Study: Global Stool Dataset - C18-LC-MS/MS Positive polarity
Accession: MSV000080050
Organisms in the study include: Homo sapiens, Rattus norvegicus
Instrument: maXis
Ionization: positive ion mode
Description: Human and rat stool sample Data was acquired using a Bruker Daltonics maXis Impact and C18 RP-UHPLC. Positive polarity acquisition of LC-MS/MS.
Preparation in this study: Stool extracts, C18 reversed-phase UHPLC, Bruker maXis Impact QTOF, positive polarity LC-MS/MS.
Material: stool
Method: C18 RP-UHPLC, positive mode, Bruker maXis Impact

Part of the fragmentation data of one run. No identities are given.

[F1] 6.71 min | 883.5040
{159.120, 7}  {180.103, 19}  {293.188, 12}  {301.160, 8}  {303.178, 14}  {343.165, 16}  {360.193, 10}  {464.222, 7}  {466.238, 32}  {467.242, 21}  {470.277, 10}  {473.275, 8}  {504.263, 8}  {590.360, 7}  {591.324, 15}  {592.329, 11}  {593.337, 13}  {595.352, 17}  {596.365, 8}  {631.318, 7}  {634.328, 7}  {757.402, 14}  {758.419, 19}  {759.421, 24}  {760.428, 11}  {880.486, 8}  {881.490, 68}  {883.502, 100}

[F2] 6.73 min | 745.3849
{126.092, 8}  {132.082, 6}  {146.101, 6}  {151.087, 6}  {168.103, 7}  {180.104, 46}  {190.085, 8}  {202.086, 13}  {227.129, 6}  {293.189, 12}  {301.153, 10}  {305.187, 6}  {315.132, 6}  {315.172, 15}  {327.170, 12}  {332.160, 10}  {345.183, 8}  {367.164, 12}  {433.658, 6}  {454.221, 7}  {492.251, 33}  {493.252, 15}  {573.348, 8}  {595.360, 7}  {617.336, 100}  {618.336, 48}  {619.344, 12}  {664.036, 6}

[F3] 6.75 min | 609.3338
{126.092, 14}  {150.094, 10}  {162.114, 12}  {166.085, 24}  {168.100, 29}  {180.103, 100}  {181.106, 15}  {277.089, 14}  {287.135, 10}  {301.160, 25}  {303.172, 15}  {305.151, 17}  {331.162, 17}  {343.166, 51}  {359.174, 11}  {361.179, 18}  {409.231, 11}  {426.242, 12}  {466.236, 18}  {468.252, 30}  {484.157, 10}  {484.248, 23}  {485.251, 21}  {486.265, 29}  {487.261, 14}  {591.314, 12}  {595.349, 18}  {607.376, 11}

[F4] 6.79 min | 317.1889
{108.080, 7}  {133.102, 10}  {138.093, 14}  {153.096, 6}  {162.091, 10}  {180.101, 9}  {192.104, 7}  {194.119, 9}  {195.125, 6}  {202.124, 9}  {213.105, 6}  {215.118, 9}  {216.143, 8}  {227.118, 9}  {228.129, 16}  {229.135, 37}  {230.139, 9}  {240.140, 12}  {241.135, 14}  {242.145, 12}  {243.153, 6}  {244.158, 13}  {257.166, 100}  {258.172, 18}  {260.156, 10}  {273.127, 15}  {288.150, 9}  {317.190, 19}

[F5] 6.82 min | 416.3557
{112.114, 6}  {133.103, 11}  {145.102, 6}  {147.117, 6}  {149.097, 7}  {159.119, 13}  {161.134, 19}  {168.104, 7}  {170.102, 8}  {180.103, 10}  {184.116, 7}  {193.161, 6}  {196.121, 5}  {199.150, 6}  {224.113, 11}  {230.122, 15}  {230.158, 7}  {231.123, 6}  {242.119, 9}  {251.117, 8}  {255.212, 25}  {273.224, 24}  {274.226, 13}  {288.130, 9}  {295.144, 5}  {398.344, 21}  {414.298, 5}  {416.355, 100}

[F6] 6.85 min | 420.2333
{130.066, 35}  {131.069, 4}  {166.088, 31}  {167.091, 4}  {168.103, 4}  {180.104, 13}  {185.109, 4}  {199.124, 4}  {255.152, 20}  {256.154, 3}  {295.147, 100}  {296.149, 20}  {297.161, 9}

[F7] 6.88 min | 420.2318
{108.081, 4}  {130.067, 33}  {131.070, 3}  {166.088, 32}  {167.089, 6}  {168.103, 5}  {180.103, 13}  {199.124, 3}  {235.126, 3}  {255.152, 15}  {280.124, 4}  {291.173, 3}  {295.147, 100}  {296.150, 18}  {297.160, 8}  {385.314, 6}

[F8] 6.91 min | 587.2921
{126.092, 17}  {127.039, 15}  {163.113, 16}  {166.085, 14}  {168.103, 26}  {180.102, 73}  {202.083, 17}  {220.096, 19}  {271.162, 19}  {277.218, 19}  {281.132, 14}  {285.164, 19}  {289.154, 21}  {293.185, 15}  {295.226, 15}  {298.178, 18}  {299.141, 100}  {300.142, 33}  {331.174, 18}  {331.203, 23}  {333.204, 16}  {343.168, 17}  {345.149, 14}  {464.143, 15}  {466.232, 21}  {584.368, 17}  {585.373, 14}  {587.294, 91}

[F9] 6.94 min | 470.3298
{149.099, 2}  {180.102, 3}  {201.164, 2}  {211.150, 2}  {343.238, 3}  {355.260, 2}  {431.283, 2}  {452.319, 57}  {453.322, 23}  {454.323, 3}  {470.330, 100}

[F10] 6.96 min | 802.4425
{107.053, 6}  {132.081, 6}  {166.093, 8}  {180.103, 95}  {181.105, 12}  {210.112, 22}  {222.115, 6}  {233.130, 7}  {301.158, 7}  {303.171, 100}  {304.173, 19}  {315.169, 8}  {374.173, 7}  {375.195, 18}  {376.202, 8}  {387.193, 95}  {388.146, 7}  {388.200, 31}  {411.279, 7}  {498.286, 7}  {511.291, 8}  {512.278, 70}  {513.281, 21}  {514.282, 10}  {596.349, 6}  {677.360, 23}  {678.356, 9}  {802.440, 8}

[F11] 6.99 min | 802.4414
{124.077, 9}  {130.067, 13}  {168.100, 10}  {180.102, 94}  {181.107, 11}  {192.068, 10}  {286.110, 9}  {293.187, 19}  {303.171, 81}  {304.174, 25}  {305.190, 13}  {327.175, 9}  {375.195, 11}  {381.317, 15}  {386.121, 16}  {387.191, 100}  {388.196, 21}  {389.202, 20}  {426.246, 10}  {444.226, 26}  {470.266, 15}  {512.272, 71}  {513.281, 9}  {514.282, 10}  {594.262, 9}  {595.348, 11}  {677.360, 16}  {678.362, 13}

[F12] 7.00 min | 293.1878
{108.082, 100}  {109.088, 12}  {115.974, 8}  {126.092, 9}  {128.066, 13}  {146.069, 8}  {150.093, 48}  {159.119, 9}  {168.103, 78}  {169.107, 12}  {170.111, 8}  {172.087, 11}  {172.106, 8}  {177.092, 9}  {179.032, 11}  {182.995, 8}  {191.088, 9}  {200.069, 8}  {220.100, 9}  {220.125, 9}  {221.106, 8}  {233.172, 11}  {235.126, 19}  {236.128, 13}  {251.134, 8}  {263.119, 8}  {281.052, 8}  {291.246, 8}

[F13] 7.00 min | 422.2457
{108.081, 5}  {130.066, 100}  {131.069, 11}  {150.092, 4}  {168.103, 42}  {169.105, 4}  {180.103, 32}  {181.106, 3}  {293.187, 9}

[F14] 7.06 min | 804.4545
{120.083, 3}  {138.090, 3}  {162.117, 3}  {180.102, 100}  {181.105, 16}  {210.112, 17}  {240.229, 3}  {293.185, 4}  {303.170, 52}  {304.175, 10}  {305.186, 11}  {375.190, 8}  {387.191, 63}  {388.196, 16}  {389.204, 9}  {512.274, 42}  {513.279, 11}  {514.291, 40}  {515.294, 13}  {595.348, 3}  {679.372, 8}  {680.370, 5}  {804.458, 5}

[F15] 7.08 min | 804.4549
{180.102, 100}  {181.105, 12}  {210.112, 15}  {303.170, 54}  {304.172, 12}  {305.185, 7}  {375.191, 5}  {387.191, 55}  {388.196, 16}  {389.205, 13}  {512.276, 38}  {513.277, 11}  {514.291, 43}  {515.292, 15}  {516.297, 3}  {679.369, 7}  {680.378, 4}

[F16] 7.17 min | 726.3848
{150.094, 12}  {166.085, 17}  {168.100, 22}  {180.102, 49}  {181.114, 12}  {275.173, 14}  {305.183, 16}  {306.186, 16}  {311.141, 13}  {344.172, 15}  {345.175, 15}  {416.194, 24}  {470.262, 12}  {541.280, 35}  {542.286, 14}  {565.280, 14}  {583.285, 28}  {584.296, 13}  {595.347, 22}  {599.283, 67}  {600.287, 33}  {601.306, 42}  {602.309, 16}  {666.367, 15}  {708.375, 18}  {709.379, 17}  {724.363, 19}  {726.387, 100}

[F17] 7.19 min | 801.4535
{125.093, 7}  {148.113, 30}  {162.114, 7}  {168.101, 11}  {180.102, 91}  {192.103, 10}  {207.110, 8}  {209.127, 15}  {210.113, 12}  {210.133, 8}  {275.173, 11}  {289.158, 8}  {293.183, 12}  {297.152, 10}  {301.153, 100}  {302.159, 25}  {303.171, 28}  {305.184, 28}  {388.226, 12}  {389.211, 10}  {501.301, 10}  {502.302, 11}  {509.274, 54}  {510.274, 23}  {511.284, 8}  {513.305, 46}  {514.296, 28}  {674.326, 8}

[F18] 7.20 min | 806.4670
{180.102, 100}  {181.106, 13}  {210.111, 10}  {303.168, 6}  {304.172, 3}  {305.184, 14}  {306.187, 3}  {389.206, 17}  {390.210, 5}  {514.290, 68}  {515.295, 26}  {516.297, 6}

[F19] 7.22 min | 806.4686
{180.102, 100}  {181.104, 6}  {210.111, 12}  {303.169, 7}  {305.184, 18}  {306.188, 5}  {389.206, 15}  {514.290, 78}  {515.294, 25}  {516.296, 3}

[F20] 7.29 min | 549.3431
{134.095, 17}  {180.102, 100}  {181.104, 7}  {257.164, 37}  {258.168, 5}  {299.175, 10}  {300.183, 5}  {424.255, 3}  {547.355, 5}

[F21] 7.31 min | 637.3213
{124.075, 5}  {126.093, 5}  {162.113, 6}  {164.103, 6}  {166.084, 6}  {168.102, 9}  {175.145, 5}  {180.101, 44}  {181.106, 7}  {223.101, 5}  {257.168, 7}  {266.105, 7}  {272.153, 5}  {301.154, 16}  {303.139, 5}  {327.139, 5}  {345.143, 100}  {346.146, 29}  {355.256, 5}  {371.190, 5}  {413.172, 5}  {449.198, 5}  {459.706, 5}  {467.272, 5}  {469.248, 5}  {470.264, 6}  {494.184, 6}  {635.400, 12}

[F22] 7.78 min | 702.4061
{116.071, 4}  {166.084, 3}  {168.104, 3}  {180.101, 7}  {186.091, 3}  {287.174, 15}  {315.173, 5}  {333.180, 100}  {334.182, 27}  {335.187, 5}  {343.164, 4}  {361.176, 7}  {402.243, 4}  {446.266, 6}  {474.259, 15}  {475.263, 9}  {587.344, 5}

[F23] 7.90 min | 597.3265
{126.090, 7}  {140.069, 8}  {164.104, 8}  {180.101, 35}  {257.164, 66}  {258.165, 7}  {259.142, 13}  {285.160, 18}  {286.163, 8}  {287.134, 7}  {301.156, 11}  {323.182, 9}  {341.189, 14}  {345.181, 46}  {357.179, 8}  {358.186, 8}  {369.181, 12}  {385.178, 29}  {386.179, 9}  {387.189, 30}  {388.190, 12}  {389.193, 7}  {413.266, 11}  {470.266, 49}  {471.270, 23}  {472.243, 100}  {473.247, 29}  {595.349, 32}

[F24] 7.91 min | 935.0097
{176.034, 25}  {180.102, 26}  {203.138, 20}  {260.164, 23}  {290.081, 30}  {301.163, 24}  {303.169, 22}  {387.134, 53}  {413.262, 30}  {416.213, 22}  {470.281, 36}  {472.219, 25}  {481.285, 20}  {483.303, 36}  {487.287, 29}  {498.321, 27}  {500.219, 64}  {501.224, 22}  {541.306, 20}  {543.325, 45}  {544.347, 21}  {545.342, 100}  {547.358, 74}  {548.355, 23}  {591.791, 22}  {593.331, 20}  {599.283, 34}  {600.287, 21}

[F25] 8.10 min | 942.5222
{171.112, 37}  {180.103, 36}  {262.085, 37}  {290.081, 68}  {353.219, 25}  {359.137, 36}  {359.230, 22}  {384.265, 25}  {387.133, 99}  {388.138, 31}  {412.255, 24}  {453.343, 24}  {455.196, 22}  {472.222, 53}  {483.205, 28}  {500.216, 100}  {501.223, 36}  {502.213, 23}  {511.321, 25}  {517.306, 32}  {519.324, 35}  {520.327, 26}  {597.809, 27}  {613.301, 67}  {614.303, 23}  {682.328, 27}  {842.402, 26}  {843.401, 29}

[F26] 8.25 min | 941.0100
{102.053, 8}  {129.101, 17}  {187.108, 100}  {188.111, 14}  {209.094, 11}  {211.146, 5}  {214.154, 5}  {219.112, 4}  {240.135, 4}  {242.183, 9}  {286.165, 5}  {298.137, 10}  {299.141, 4}  {315.163, 4}  {316.153, 13}  {324.137, 4}  {343.159, 5}  {357.171, 4}  {369.180, 5}  {424.200, 5}  {427.351, 5}  {431.187, 4}  {470.268, 5}  {497.305, 5}  {501.314, 5}  {544.297, 6}  {646.348, 4}  {717.378, 6}

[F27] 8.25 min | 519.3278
{95.089, 13}  {107.087, 12}  {109.102, 16}  {123.118, 17}  {125.102, 13}  {137.093, 12}  {145.098, 12}  {148.124, 13}  {149.132, 12}  {163.144, 13}  {165.094, 13}  {175.111, 11}  {175.147, 11}  {187.146, 13}  {213.162, 12}  {217.161, 11}  {227.150, 11}  {229.132, 20}  {229.195, 10}  {273.223, 11}  {277.185, 12}  {423.364, 11}  {475.310, 11}  {476.300, 12}  {517.315, 23}  {517.354, 14}  {517.386, 22}  {519.329, 100}

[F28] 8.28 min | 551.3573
{124.074, 10}  {134.096, 3}  {136.112, 48}  {137.113, 4}  {180.102, 100}  {181.105, 13}  {187.145, 3}  {259.181, 39}  {260.182, 10}  {299.175, 5}  {301.190, 5}  {303.169, 7}  {305.187, 4}  {306.189, 3}  {426.275, 10}  {427.277, 3}

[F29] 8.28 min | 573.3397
{146.058, 25}  {148.071, 16}  {166.088, 12}  {168.099, 15}  {180.099, 12}  {187.145, 12}  {202.083, 91}  {203.095, 11}  {212.106, 11}  {263.163, 12}  {263.229, 12}  {270.156, 15}  {281.164, 21}  {313.151, 20}  {314.160, 18}  {315.167, 100}  {316.171, 23}  {323.172, 12}  {325.153, 16}  {327.167, 35}  {367.107, 11}  {446.235, 11}  {514.391, 13}  {539.268, 16}  {571.304, 11}  {571.353, 24}  {571.436, 19}  {573.346, 29}

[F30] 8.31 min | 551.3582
{124.077, 16}  {126.091, 5}  {131.086, 8}  {134.095, 9}  {136.113, 66}  {137.115, 14}  {145.100, 7}  {158.119, 5}  {180.101, 100}  {181.105, 18}  {259.180, 52}  {260.183, 7}  {277.219, 5}  {300.181, 8}  {301.191, 7}  {302.194, 5}  {303.170, 9}  {305.187, 6}  {357.276, 6}  {358.281, 6}  {415.281, 7}  {424.256, 4}  {425.262, 5}  {426.274, 17}  {427.275, 8}  {449.261, 4}  {531.418, 5}  {549.375, 9}
